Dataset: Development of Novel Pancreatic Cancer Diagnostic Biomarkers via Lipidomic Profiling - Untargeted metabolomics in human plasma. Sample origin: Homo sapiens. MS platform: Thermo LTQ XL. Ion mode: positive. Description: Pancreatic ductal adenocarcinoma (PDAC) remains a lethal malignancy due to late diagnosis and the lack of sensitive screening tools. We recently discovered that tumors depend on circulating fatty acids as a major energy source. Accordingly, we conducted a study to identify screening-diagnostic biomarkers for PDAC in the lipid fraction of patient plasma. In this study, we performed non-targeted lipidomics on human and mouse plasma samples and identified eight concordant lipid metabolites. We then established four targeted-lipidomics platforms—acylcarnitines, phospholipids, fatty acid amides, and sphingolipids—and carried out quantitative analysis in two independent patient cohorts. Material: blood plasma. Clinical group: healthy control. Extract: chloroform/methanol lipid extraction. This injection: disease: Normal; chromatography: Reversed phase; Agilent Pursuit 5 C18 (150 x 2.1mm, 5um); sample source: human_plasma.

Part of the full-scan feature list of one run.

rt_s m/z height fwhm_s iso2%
225 544.337 2.3e6 5 -
227 520.337 1.3e7 6 4
227 200.200 9.5e5 4 -
229 542.319 8.5e5 13 -
229 478.290 6.3e5 3 -
233 281.171 3.6e5 5 -
234 316.319 1.3e6 8 -
234 195.035 3.4e5 9 -
235 275.256 5.4e5 3 -
235 546.353 5.0e5 3 -
237 518.319 1.4e6 13 -
239 496.337 2.7e7 6 4
243 242.246 5.1e5 3 -
243 195.035 2.7e5 5 -
244 523.356 2.7e6 6 -
245 522.353 9.8e6 6 -
245 289.272 5.0e5 3 -
246 524.359 4.5e5 3 -
246 121.121 2.1e7 61 -
246 544.335 1.0e6 5 -
247 372.309 6.4e5 3 -
249 480.342 3.5e6 3 -
249 214.252 9.6e5 8 -
249 348.309 6.0e5 2 -
249 281.171 5.5e5 8 -
250 365.301 7.9e5 8 -
251 256.262 7.3e6 4 -
251 278.244 7.6e5 2 -
252 325.308 2.2e6 14 -
253 510.353 1.9e6 4 -
253 343.319 1.3e6 14 -
254 353.264 9.9e5 15 -
254 348.309 6.5e5 3 -
254 331.283 6.4e5 8 -
256 282.277 7.3e6 3 -
256 482.358 4.2e6 4 -
256 269.225 1.6e6 4 -
257 228.231 1.4e7 5 -
257 270.278 1.1e6 5 -
258 303.288 3.8e6 4 -
258 346.272 2.0e6 4 -
259 508.374 1.1e6 4 -
261 230.246 3.3e6 9 -
261 242.247 6.6e5 2 -
261 135.101 5.3e5 17 -
262 316.319 1.0e6 5 -
262 284.293 7.7e5 2 -
262 281.171 4.7e5 4 -
263 546.349 3.0e6 4 -
263 199.168 3.5e5 4 -
264 104.114 6.2e5 18 -
266 524.368 1.1e7 6 4
267 482.321 4.1e5 3 -
269 298.309 2.7e6 4 -
270 316.319 1.5e6 11 -
270 318.314 7.7e5 8 -
270 342.298 5.3e5 2 -
270 242.247 2.5e6 4 -
273 270.278 7.1e6 4 -
273 292.260 5.3e5 2 -
273 324.324 3.9e5 2 -
275 281.171 3.9e5 8 -
275 195.035 3.7e5 8 -
276 371.314 3.9e5 2 -
277 284.293 6.6e6 4 -
277 306.275 4.8e6 2 -
277 381.296 1.3e6 3 -
278 413.264 8.1e6 5 -
279 391.282 2.1e7 5 -
279 149.022 1.1e6 3 -
279 279.158 8.2e5 4 -
281 473.315 1.7e6 4 -
282 310.309 7.0e6 3 -
282 371.314 5.6e6 4 -
282 332.290 1.8e6 2 -
282 381.295 1.0e6 2 -
282 388.341 1.0e6 2 -
282 393.296 1.4e6 3 -
284 312.325 3.0e6 4 -
285 256.262 2.6e7 4 -
285 298.309 1.1e6 3 -
286 104.114 4.3e5 22 -
286 284.293 4.8e5 3 -
288 199.168 3.3e5 9 -
289 336.325 8.9e5 4 -
290 311.304 4.3e5 3 -
292 388.340 2.4e5 2 -
292 219.173 2.0e5 2 -
294 325.309 3.8e5 6 -
296 326.340 3.9e6 4 -
298 280.262 3.5e5 2 -
300 270.278 4.4e6 5 -
300 298.309 1.3e7 4 -
300 281.171 5.2e5 14 -
300 195.035 4.4e5 21 -
301 320.291 1.9e6 4 -
302 352.355 6.7e5 3 -
303 312.324 9.7e5 5 -
303 282.277 5.9e5 9 -
303 230.247 6.9e5 16 -
303 135.101 5.0e5 22 -
303 419.314 4.1e5 10 -
303 260.192 3.4e5 20 -
306 360.322 7.2e6 6 -
307 675.673 7.5e5 3 -
308 338.340 2.1e7 6 -
308 323.233 1.5e6 5 -
309 98.983 9.6e5 4 -
310 435.357 1.9e7 5 3
310 457.339 2.7e6 6 -
313 424.340 9.0e5 16 -
313 340.355 5.3e6 3 -
314 362.337 2.1e6 3 -
315 379.316 8.2e5 3 -
315 195.035 4.3e5 50 -
316 284.293 3.8e7 5 2
317 368.387 3.3e5 3 -
320 298.309 1.8e6 5 -
320 157.083 2.6e5 45 -
320 466.532 6.0e5 21 -
320 366.321 4.6e5 4 -
320 230.247 4.2e5 25 -
320 354.371 4.0e5 2 -
320 391.282 3.3e5 24 -
321 281.171 4.5e5 33 -
325 135.101 5.1e5 52 -
325 149.116 2.1e5 10 -
325 199.168 2.0e5 5 -
326 370.330 7.1e5 8 -
326 260.192 3.5e5 33 -
326 185.116 1.9e5 4 -
326 209.051 4.0e5 51 -
326 104.114 3.7e5 60 -
329 244.262 4.4e5 21 -
329 425.361 2.1e5 5 -
330 308.293 1.0e6 3 -
331 298.309 5.4e5 5 -
335 429.370 1.6e6 4 -
335 312.325 5.5e5 5 -
335 372.291 3.9e5 11 -
337 340.355 9.2e5 4 -
337 396.418 9.1e5 6 -
338 531.405 3.8e5 3 -
339 366.371 6.7e5 3 -
339 326.340 2.9e5 2 -
342 675.540 1.7e6 6 -
343 185.092 1.7e5 6 -
344 199.168 1.7e5 25 -
344 185.103 1.6e5 5 -
348 701.556 1.3e6 7 -
349 312.325 2.9e5 5 -
350 396.418 2.7e5 5 -
354 185.092 1.7e5 10 -
354 442.351 7.2e5 6 -
356 83.046 1.6e5 22 -
357 730.535 2.7e5 4 -
359 689.556 4.9e5 6 -
360 407.383 3.6e5 14 -
361 242.283 1.2e5 6 -
361 756.550 2.0e5 5 -
367 780.550 6.5e5 6 -
370 242.283 1.2e5 4 -
370 424.449 3.1e5 5 -
371 185.104 1.0e5 8 -
372 782.567 3.5e5 5 -
372 756.550 1.9e5 5 -
374 400.339 1.0e5 6 -
375 663.450 3.5e5 6 -
375 703.571 2.0e6 6 9
381 806.565 5.0e5 7 -
383 729.587 1.0e5 3 -
384 732.550 1.0e5 4 -
384 121.121 6.5e6 7 -
384 62.067 7.1e4 17 -
387 782.566 8.1e5 6 13
390 808.580 6.8e4 5 -
393 758.566 1.2e6 9 13
393 115.216 5.7e4 6 -
394 185.116 4.7e4 3 -
401 242.283 5.0e5 10 -
401 149.116 8.9e4 8 -
401 185.092 1.2e5 9 -
402 209.051 1.8e5 11 -
402 195.035 1.4e5 11 -
404 379.352 1.2e6 8 -
409 452.480 4.5e5 9 -
410 784.581 1.1e6 5 -
411 792.586 3.6e5 4 -
411 818.601 2.5e5 2 -
411 810.597 2.7e5 4 -
413 369.349 1.4e6 4 -
414 742.570 1.1e6 5 -
415 768.587 2.1e6 4 13
415 772.580 4.3e5 5 -
416 61.064 3.2e6 10 -
416 426.355 4.0e5 5 -
417 794.601 4.5e5 3 -
420 731.603 2.5e5 6 -
421 734.566 1.5e5 5 -
421 834.597 1.3e5 7 -
